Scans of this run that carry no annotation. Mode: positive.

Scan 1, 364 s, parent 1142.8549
725.6037 3, 727.5611 4, 733.5543 4, 751.5596 3, 751.6002 5, 754.5240 17, 769.4641 3, 806.5985 16, 828.5585 5, 1142.8516 100

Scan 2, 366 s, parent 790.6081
184.0735 15, 649.5197 2, 732.5582 100

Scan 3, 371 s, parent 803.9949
146.9810 5, 184.0727 33, 489.2253 4, 621.4847 84, 745.4800 100, 758.5731 33, 782.5726 26, 783.5695 23, 783.6149 4, 784.5923 4

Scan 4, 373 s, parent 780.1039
146.9825 2, 184.0731 38, 185.0763 5, 575.5073 4, 597.4893 14, 721.4818 19, 758.5737 60, 759.5734 100, 760.5801 44

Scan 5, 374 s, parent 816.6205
184.0730 11, 758.5732 100, 816.6210 24

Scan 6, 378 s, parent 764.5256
313.2752 1, 579.5380 49, 623.5063 100, 764.5316 97

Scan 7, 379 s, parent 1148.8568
184.0738 9, 721.4872 7, 722.4916 6, 758.5698 77, 759.5721 33, 780.5521 100, 781.5553 44, 782.5458 3, 808.5940 9, 1148.8396 65

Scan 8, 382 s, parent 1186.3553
758.5744 18, 780.5578 37, 781.5522 13, 782.5792 12, 784.5897 38, 806.5756 60, 807.5764 24, 808.5818 20, 830.5812 18, 1186.3556 100

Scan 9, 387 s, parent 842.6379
184.0735 10, 784.5891 100, 842.6418 22

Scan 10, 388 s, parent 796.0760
184.0734 96, 185.0791 2, 528.3411 2, 623.5052 12, 624.5078 7, 747.4912 13, 748.5001 9, 784.5875 100, 785.5845 98, 796.0792 24

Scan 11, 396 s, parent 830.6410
184.0728 11, 647.5012 5, 743.5831 1, 771.4942 6, 772.5869 100

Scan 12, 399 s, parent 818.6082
184.0732 21, 760.5881 83, 818.6124 100

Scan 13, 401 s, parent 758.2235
124.9996 3, 184.0733 100, 185.0759 10, 740.6111 3, 756.1793 3

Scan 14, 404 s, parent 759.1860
124.9995 2, 184.0733 100, 185.0756 16, 757.1656 2

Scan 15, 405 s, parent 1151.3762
184.0712 5, 599.4840 2, 723.4844 8, 760.5876 88, 761.5770 5, 761.6099 5, 782.5682 100, 783.5328 2, 783.5793 10, 1151.3726 47

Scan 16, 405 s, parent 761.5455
86.0975 4, 125.0000 9, 184.0728 100, 184.9617 3, 185.0753 43, 496.3414 3, 497.3435 4, 578.5206 3, 759.1630 16

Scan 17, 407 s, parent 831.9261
184.0737 69, 648.5705 12, 649.5182 21, 772.5491 10, 772.5803 9, 773.5176 26, 810.6082 100, 811.6095 99, 812.5860 9, 812.6195 19

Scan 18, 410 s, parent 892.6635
184.0728 9, 506.3533 2, 526.3208 4, 626.5139 2, 627.5300 2, 810.6215 4, 832.5598 3, 832.6011 3, 834.6013 100, 892.6585 27

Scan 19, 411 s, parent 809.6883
125.0003 2, 184.0734 100, 625.5165 2, 626.5231 7, 749.5064 2, 750.5143 12, 786.6042 6, 787.6042 2, 791.6467 6, 807.0743 2

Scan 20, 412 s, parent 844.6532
184.0733 11, 786.6030 100, 844.6496 28

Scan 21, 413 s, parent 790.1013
124.9996 4, 184.0735 100, 185.0763 40, 186.0774 30, 187.0814 5

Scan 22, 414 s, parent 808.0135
146.9820 7, 184.0732 64, 185.0769 4, 603.5319 18, 625.5203 74, 749.5112 100, 786.6036 80, 787.6092 88, 788.6146 31, 806.0078 3

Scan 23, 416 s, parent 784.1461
184.0734 100, 185.0754 5

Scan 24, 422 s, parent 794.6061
184.0729 14, 653.5510 59, 794.5963 100

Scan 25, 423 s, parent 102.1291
58.0692 3, 60.0472 89, 60.0832 20, 61.0676 1, 84.0835 2, 85.0675 1, 102.1287 100

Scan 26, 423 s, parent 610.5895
59.0625 11, 311.2570 24, 312.2604 40, 313.2693 15, 337.2762 18, 338.2823 27, 339.2803 15, 575.4987 100, 593.5116 15, 610.5920 97

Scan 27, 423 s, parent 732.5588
125.0007 1, 184.0731 16, 185.0769 1, 591.5373 29, 732.5672 100

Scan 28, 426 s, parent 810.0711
124.9992 2, 184.0730 100, 185.0747 2, 524.3857 1, 750.5117 2, 808.0097 6

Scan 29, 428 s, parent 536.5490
252.2695 5, 253.2724 7, 264.2692 48, 265.2714 100, 266.2754 45, 282.2796 5, 283.2817 12, 284.2860 6, 506.5232 8, 518.5220 21

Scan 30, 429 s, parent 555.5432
264.2685 11, 265.2723 24, 266.2754 19, 267.2787 8, 283.2832 3, 284.2850 2, 519.5266 9, 535.5310 8, 537.5359 100, 555.5495 24

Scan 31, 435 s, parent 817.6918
184.0719 82, 465.3557 4, 634.6132 4, 758.5144 4, 758.5737 4, 758.6051 13, 759.5760 24, 759.6388 100, 761.5872 68, 811.6429 5

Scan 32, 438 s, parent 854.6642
184.0729 10, 219.1748 9, 784.5422 2, 796.6233 100, 798.5571 2, 854.6755 27

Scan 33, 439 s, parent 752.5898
203.1779 4, 269.2276 3, 294.3153 5, 307.3002 5, 361.2747 100, 392.2933 69, 466.3277 2, 484.2835 9, 611.5402 42, 734.5495 5

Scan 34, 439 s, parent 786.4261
86.0977 2, 124.9997 5, 184.0731 100, 185.0760 31, 768.6467 14, 784.1480 7

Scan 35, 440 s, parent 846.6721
184.0737 12, 788.6201 100

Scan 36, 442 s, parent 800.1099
184.0726 100, 185.0745 7, 627.5325 5, 751.5084 5, 752.5226 6, 757.5099 3, 788.6198 50, 789.6202 46, 790.6353 5, 800.1029 20

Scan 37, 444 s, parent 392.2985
57.0719 2, 71.0869 3, 113.1319 3, 149.0237 100, 150.0265 57, 167.0340 13, 168.0365 8, 262.1502 2, 279.1614 7, 280.1648 9

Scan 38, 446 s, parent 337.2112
59.0629 100, 59.0866 2, 194.0935 2, 216.9567 6, 279.0974 7, 337.2132 61

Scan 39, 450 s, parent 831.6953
184.0732 21, 773.6555 25, 813.6912 1, 831.6956 100

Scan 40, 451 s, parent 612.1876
311.2575 16, 312.2625 23, 313.2680 22, 314.2782 12, 339.2876 20, 340.2934 25, 341.2952 17, 576.5096 22, 577.5125 100, 612.1860 32

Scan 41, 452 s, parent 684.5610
311.2379 7, 339.2899 53, 385.2673 5, 498.2747 9, 555.3430 6, 611.4008 11, 649.5251 15, 667.4703 46, 667.5280 19, 684.5617 100

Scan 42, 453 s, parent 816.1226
125.0006 3, 184.0732 100, 185.0764 20, 186.0787 4, 758.5703 13, 762.5814 2, 810.6037 7

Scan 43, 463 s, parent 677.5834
59.0628 17, 184.0744 5, 340.2921 5, 400.3316 4, 579.5266 67, 579.5504 35, 617.1816 32, 677.5851 100

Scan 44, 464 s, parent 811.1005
184.0733 21, 626.5826 5, 626.6061 2, 627.5915 64, 628.5971 5, 750.5759 6, 751.5836 100, 752.5858 13, 787.6616 3, 808.0839 3

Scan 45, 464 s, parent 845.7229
184.0735 16, 787.5910 1, 787.6713 100, 845.7206 19

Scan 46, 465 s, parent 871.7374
184.0732 14, 811.6590 1, 812.5679 1, 813.6096 1, 813.6879 100, 871.7397 18

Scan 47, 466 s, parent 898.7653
86.0971 2, 184.0729 9, 198.0871 2, 813.6885 8, 827.6935 4, 838.6705 1, 839.1086 1, 839.5901 3, 840.6456 13, 898.7735 100

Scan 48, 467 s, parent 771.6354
184.0736 2, 264.2679 4, 390.3726 1, 612.6083 17, 630.5550 1, 630.6221 51, 710.5852 2, 712.5446 1, 753.6262 7, 771.6311 100

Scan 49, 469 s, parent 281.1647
121.0290 7, 122.0315 4, 123.0343 4, 149.0233 50, 150.0267 75, 151.0272 100, 205.0835 5, 206.0905 9, 207.0914 19, 281.1672 27

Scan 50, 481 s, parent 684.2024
147.0655 1, 207.0315 2, 221.0840 4, 266.9987 2, 281.0509 3, 341.0197 15, 355.0700 11, 400.9839 2, 429.0898 24, 684.2061 100

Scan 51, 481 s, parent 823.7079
640.6033 52, 764.5975 100, 821.0460 3

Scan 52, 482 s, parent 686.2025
149.0245 6, 279.1584 6, 341.0200 4, 342.0189 3, 343.0186 7, 357.0709 3, 391.2842 20, 429.0888 7, 431.0917 11, 686.2020 100

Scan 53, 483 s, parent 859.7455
184.0733 12, 801.6882 100, 859.7338 24

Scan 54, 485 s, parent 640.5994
337.2759 4, 338.2782 8, 339.2878 17, 340.2918 28, 341.2979 21, 342.3086 9, 343.3105 6, 604.5362 3, 605.5424 100, 623.5504 9

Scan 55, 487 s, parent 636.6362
59.0646 10, 264.2657 24, 337.2689 5, 337.2837 8, 339.2917 17, 601.5193 27, 618.6222 86, 619.5510 10, 619.5856 6, 636.6417 100

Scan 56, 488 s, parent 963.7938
59.0638 1, 301.1418 2, 685.4391 26, 756.5782 1, 823.6620 2, 876.6734 2, 878.7166 1, 905.6801 1, 960.7347 1, 963.7980 100

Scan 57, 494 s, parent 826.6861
184.0728 26, 632.6399 2, 654.6191 13, 767.6066 2, 768.5881 1, 778.6149 22, 779.6107 2, 815.7055 100, 816.7110 6

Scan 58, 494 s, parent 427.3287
105.0278 2, 136.9315 1, 162.9444 15, 185.1142 3, 264.2727 5, 315.2454 9, 344.9773 4, 383.1876 2, 418.3174 16, 427.3281 100

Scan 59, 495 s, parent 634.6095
250.2525 24, 262.2569 5, 264.2679 3, 268.2652 4, 586.5716 3, 598.5640 3, 598.5964 11, 616.6093 100, 617.4296 3, 617.4519 4

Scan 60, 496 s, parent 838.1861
146.9818 2, 614.6323 2, 632.6295 2, 654.6171 70, 655.6213 44, 778.6113 100, 779.6157 91, 835.0126 3, 838.1857 22

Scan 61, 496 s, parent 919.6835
654.6209 5, 756.5577 1, 778.6068 18, 837.6827 85, 916.7308 2, 919.6824 100

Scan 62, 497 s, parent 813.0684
184.0738 17, 264.2683 24, 282.2794 2, 614.6213 13, 616.6405 4, 632.6359 46, 633.6332 2, 650.6437 6, 794.6867 100, 795.6880 5

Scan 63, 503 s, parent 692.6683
59.0625 6, 301.1414 15, 302.1453 10, 413.2683 32, 414.2708 50, 616.6100 2, 674.6509 1, 675.5905 1, 675.6526 1, 692.6687 100

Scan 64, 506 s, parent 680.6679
59.0629 14, 439.2066 2, 495.2647 10, 551.3306 10, 604.6059 5, 607.3932 14, 622.6144 1, 663.4561 50, 678.4962 1, 680.6683 100

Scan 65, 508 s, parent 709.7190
59.0629 1, 88.1128 19, 236.2318 1, 252.2579 1, 264.2716 2, 604.6076 11, 622.6147 4, 664.4712 1, 709.7184 100

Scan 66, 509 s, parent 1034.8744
413.2519 2, 413.2708 8, 644.5984 100, 1034.8695 69

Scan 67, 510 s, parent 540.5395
217.2055 1, 256.2603 6, 283.2702 2, 284.2962 4, 311.2972 8, 437.1886 1, 505.4950 2, 523.5032 11, 540.5322 100

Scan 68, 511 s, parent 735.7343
88.1118 17, 184.0731 1, 262.2505 2, 264.2635 1, 282.2841 1, 630.6232 12, 648.6071 1, 648.6342 4, 718.5150 1, 735.7310 100

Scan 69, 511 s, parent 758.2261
147.0659 1, 184.0718 15, 221.0846 3, 281.0513 13, 341.0174 6, 355.0694 4, 415.0381 4, 429.0890 7, 503.1097 10, 758.2239 100

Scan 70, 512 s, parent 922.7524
184.0756 3, 644.5984 100, 757.5829 10, 778.6004 9, 782.5777 3, 837.6632 18, 837.6960 50, 840.7180 7, 860.6104 6, 919.7109 5

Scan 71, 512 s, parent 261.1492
98.9778 100, 99.9768 4, 141.0014 10, 141.0089 18, 143.1491 21, 158.9957 48, 178.0515 12, 200.0580 6, 200.9724 12, 261.1515 14

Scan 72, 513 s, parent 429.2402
88.1117 3, 163.1103 3, 165.0887 16, 179.1090 3, 191.1025 4, 205.1206 2, 369.1311 2, 401.3365 2, 411.3541 2, 429.2400 100

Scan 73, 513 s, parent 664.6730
59.0624 9, 440.2082 4, 495.2687 5, 496.2686 10, 552.3331 12, 606.6210 2, 608.3932 13, 629.5339 3, 646.6501 8, 664.6738 100

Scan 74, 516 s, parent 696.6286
59.0621 5, 369.3517 23, 579.5317 6, 580.5369 3, 581.5459 73, 614.4630 3, 620.6333 3, 678.6647 4, 679.5579 8, 696.6253 100

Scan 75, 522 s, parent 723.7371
88.1132 18, 264.2684 2, 370.3572 2, 551.3349 2, 607.3938 4, 618.6202 13, 636.6346 6, 663.4561 22, 706.5030 4, 723.7344 100

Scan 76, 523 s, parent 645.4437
263.2669 1, 265.2822 1, 291.2810 1, 369.3650 1, 439.2703 1, 457.3012 1, 627.6034 1, 627.6454 1, 645.4468 100

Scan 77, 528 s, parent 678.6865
59.0621 7, 580.5370 6, 580.5704 1, 620.6263 1, 643.5682 2, 660.6428 2, 660.6666 3, 661.4573 4, 661.6831 2, 678.6872 100

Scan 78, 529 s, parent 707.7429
88.1138 16, 184.0710 4, 410.3647 6, 429.2378 5, 523.4643 7, 620.6264 3, 630.5398 4, 644.6411 4, 672.6061 6, 707.7380 100

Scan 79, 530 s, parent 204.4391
102.9653 33, 123.0782 37, 127.9542 53, 144.0515 34, 151.0697 42, 169.0864 46, 169.9661 100, 186.9967 29, 187.0931 19, 187.9885 23

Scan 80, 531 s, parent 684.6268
257.2178 2, 369.3506 12, 385.3222 2, 387.3493 4, 525.4780 2, 537.4750 2, 579.5168 2, 649.5948 74, 666.6762 3, 684.6284 100

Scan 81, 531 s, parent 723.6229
74.0969 19, 264.2677 14, 495.2682 10, 551.3255 13, 607.3910 22, 632.6353 100, 650.6426 40, 663.4496 72, 706.5106 19, 723.6221 41

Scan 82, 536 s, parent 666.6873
59.0625 6, 369.3475 6, 553.3378 3, 554.3331 3, 610.4310 3, 648.6674 19, 649.6207 4, 649.6985 3, 656.6441 3, 666.6866 100

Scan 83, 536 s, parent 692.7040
59.0621 7, 301.1426 10, 302.1425 5, 302.1581 2, 369.3497 1, 393.3334 1, 413.2670 22, 414.2702 33, 634.6500 2, 692.7052 100

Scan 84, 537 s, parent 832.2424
221.0846 3, 266.9996 1, 281.0501 6, 341.0180 2, 355.0693 20, 415.0354 2, 429.0873 3, 503.1072 3, 649.5140 2, 832.2443 100

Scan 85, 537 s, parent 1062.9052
413.2603 11, 413.2979 1, 638.5640 3, 672.6296 100, 835.6684 2, 984.6003 2, 1002.7527 2, 1045.7921 3, 1045.8483 12, 1062.9116 47

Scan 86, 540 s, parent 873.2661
59.0630 4, 184.0741 14, 772.6234 1, 785.5925 1, 786.6033 22, 813.5848 1, 814.5908 1, 815.6991 1, 873.2722 100

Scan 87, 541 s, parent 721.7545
59.0626 22, 88.1124 29, 337.2711 5, 397.2755 43, 451.2214 16, 580.5401 22, 634.6584 5, 686.6594 7, 719.2111 6, 721.7558 100

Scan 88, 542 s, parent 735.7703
436.3471 5, 437.3643 8, 438.3711 13, 461.3581 10, 462.3674 18, 464.3945 5, 548.4756 4, 575.5070 20, 576.5069 100, 735.7648 12

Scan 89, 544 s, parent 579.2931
300.1918 1, 301.1409 100, 579.2939 21

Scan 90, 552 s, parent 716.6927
59.0626 15, 575.5179 1, 714.4266 1, 716.6958 100

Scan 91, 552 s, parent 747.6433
59.0624 5, 88.1130 8, 89.0727 3, 473.3611 2, 523.4627 3, 524.4814 9, 681.6252 11, 681.6477 5, 703.6142 3, 747.6334 100

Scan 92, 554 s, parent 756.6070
184.0719 2, 337.2424 14, 397.2898 1, 416.3116 1, 635.5424 1, 636.5302 1, 636.5535 1, 696.5909 27, 754.1884 1, 756.6079 100

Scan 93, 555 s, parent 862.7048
549.4929 30, 563.4661 82, 565.4846 62, 575.5063 67, 577.5187 20, 589.4848 100, 591.5010 46, 595.4738 10, 680.6254 13, 845.7225 40

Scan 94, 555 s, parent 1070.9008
411.9571 1, 413.2672 70, 414.2649 1, 663.4623 7, 680.4763 2, 680.6232 81, 742.1157 2, 1070.8896 100

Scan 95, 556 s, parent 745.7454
59.0632 14, 88.1122 37, 184.0710 29, 641.6497 14, 663.5640 32, 680.6002 17, 685.4524 18, 727.6985 18, 728.5803 13, 745.7489 100

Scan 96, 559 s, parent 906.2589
221.0851 3, 281.0531 3, 295.1028 1, 341.0186 4, 355.0705 10, 415.0354 1, 429.0897 14, 503.1069 1, 889.2272 1, 906.2626 100

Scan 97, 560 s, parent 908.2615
355.0719 4, 356.0746 2, 357.0699 3, 429.0898 5, 430.0886 4, 431.0899 5, 597.4886 22, 599.5067 15, 891.7079 11, 908.2617 100

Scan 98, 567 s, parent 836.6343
184.0724 3, 519.4398 1, 545.4591 1, 549.4879 2, 551.4928 2, 577.5225 13, 605.5557 2, 777.5817 1, 777.6117 1, 836.6268 100

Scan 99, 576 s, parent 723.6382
59.0627 3, 495.2816 1, 551.3386 3, 607.3853 3, 608.5948 1, 663.4570 10, 706.5060 1, 723.6359 100

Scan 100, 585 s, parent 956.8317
88.1133 4, 659.5464 1, 798.6583 1, 871.6777 3, 873.6901 3, 873.7216 2, 874.7004 100, 898.7026 11, 898.7306 4, 924.7718 2

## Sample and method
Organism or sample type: Homo sapiens
Material: plasma
Method: reversed-phase LC-MS positive mode QTOF
Neuropathy: present
Clinical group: diabetic
Title: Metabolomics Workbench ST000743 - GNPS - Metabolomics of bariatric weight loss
